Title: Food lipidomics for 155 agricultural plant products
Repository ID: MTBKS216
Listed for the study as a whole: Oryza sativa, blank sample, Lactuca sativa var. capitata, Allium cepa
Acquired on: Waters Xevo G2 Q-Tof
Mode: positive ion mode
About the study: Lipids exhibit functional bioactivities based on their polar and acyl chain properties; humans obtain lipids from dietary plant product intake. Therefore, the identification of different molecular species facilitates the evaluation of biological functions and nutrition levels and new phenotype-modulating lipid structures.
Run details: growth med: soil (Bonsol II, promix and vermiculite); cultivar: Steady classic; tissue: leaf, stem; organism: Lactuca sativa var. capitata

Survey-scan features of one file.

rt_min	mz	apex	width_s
11.13	695.4606	3.8e2	2
11.13	894.5500	3.4e2	5
11.14	894.5278	4.4e2	4
11.14	716.5172	3.4e2	3
11.14	690.5078	1.2e3	11
11.14	171.1504	4.8e2	2
11.15	536.4252	3.0e2	3
11.15	893.5431	7.2e2	6
11.15	536.4391	6.9e2	5
11.15	167.0332	5.8e2	5
11.15	695.4783	3.9e2	2
11.16	715.5005	3.3e2	3
11.16	170.1289	1.4e3	11
11.16	169.1296	5.0e2	3
11.16	151.1214	3.4e2	5
11.17	712.4752	4.3e2	3
11.17	698.4848	3.2e2	1
11.18	872.5695	8.3e2	3
11.19	149.0259	7.1e2	1
11.19	941.8957	6.7e2	4
11.19	125.1052	3.7e2	4
11.19	139.1215	3.5e2	3
11.20	940.9345	4.7e2	3
11.20	392.2885	4.2e2	5
11.20	940.9064	9.8e2	7
11.20	167.0302	3.0e2	2
11.20	712.4916	1.2e3	3
11.20	241.2088	3.1e2	2
11.21	169.1349	9.0e2	1
11.21	893.5357	3.8e2	4
11.22	688.4960	4.8e2	4
11.22	758.5749	3.9e2	3
11.22	450.3496	3.4e2	1
11.23	188.9584	8.0e2	9
11.23	697.4788	5.6e2	1
11.23	183.1490	4.7e2	2
11.23	338.3426	3.3e2	6
11.23	575.4980	4.6e2	2
11.24	716.5312	3.6e2	3
11.24	158.1551	3.3e2	2
11.24	714.5207	6.4e2	2
11.24	872.5874	5.1e2	8
11.25	715.5003	4.5e2	2
11.25	691.5217	3.8e2	6
11.26	871.5724	1.2e3	6
11.26	695.4502	5.7e2	4
11.26	167.0329	4.2e2	3
11.26	279.1585	3.7e2	5
11.27	392.2860	4.9e2	6
11.27	688.4874	4.0e2	4
11.27	171.1343	3.1e2	2
11.28	147.9305	1.2e3	3
11.28	129.1032	4.2e2	3
11.28	149.9277	1.2e3	1
11.29	1262.1309	4.8e2	6
11.29	1261.1196	3.8e2	3
11.29	171.1492	3.7e2	4
11.29	536.4254	3.4e2	3
11.29	872.5650	4.8e2	2
11.29	169.1380	4.0e2	2
11.30	713.4866	6.0e2	3
11.30	695.4636	4.6e2	1
11.30	139.1256	4.4e2	2
11.30	279.1647	3.5e2	3
11.31	714.5008	9.7e2	3
11.31	391.2844	1.4e3	20
11.31	170.1299	1.1e3	10
11.31	714.5122	8.0e2	5
11.31	190.9522	4.7e2	2
11.31	114.0932	3.3e2	2
11.32	1244.0496	7.4e2	2
11.32	241.2022	5.5e2	2
11.32	188.9584	1.1e3	3
11.32	907.5006	3.1e2	2
11.33	338.3449	3.6e2	2
11.33	392.2922	4.3e2	2
11.34	716.5370	4.2e2	3
11.34	139.1191	4.1e2	1
11.34	129.1051	3.7e2	2
11.34	149.9321	8.4e2	4
11.34	575.5022	4.9e2	2
11.34	872.6097	3.8e2	3
11.35	782.5630	5.5e2	1
11.35	697.4983	3.1e2	2
11.35	871.5656	9.0e2	5
11.35	715.5191	4.4e2	2
11.35	536.4438	4.1e2	4
11.35	230.2482	5.8e2	2
11.35	691.5277	5.5e2	2
11.36	696.4773	3.2e2	2
11.36	167.0309	3.0e2	1
11.37	155.1127	4.5e2	2
11.37	207.1620	3.3e2	5
11.37	139.1250	3.1e2	3
11.37	410.3860	3.1e2	2
11.37	188.9605	7.6e2	3
11.37	697.4733	3.5e2	2
11.37	241.2067	3.4e2	2
11.38	712.4822	6.0e2	2
11.38	673.4764	5.0e2	1
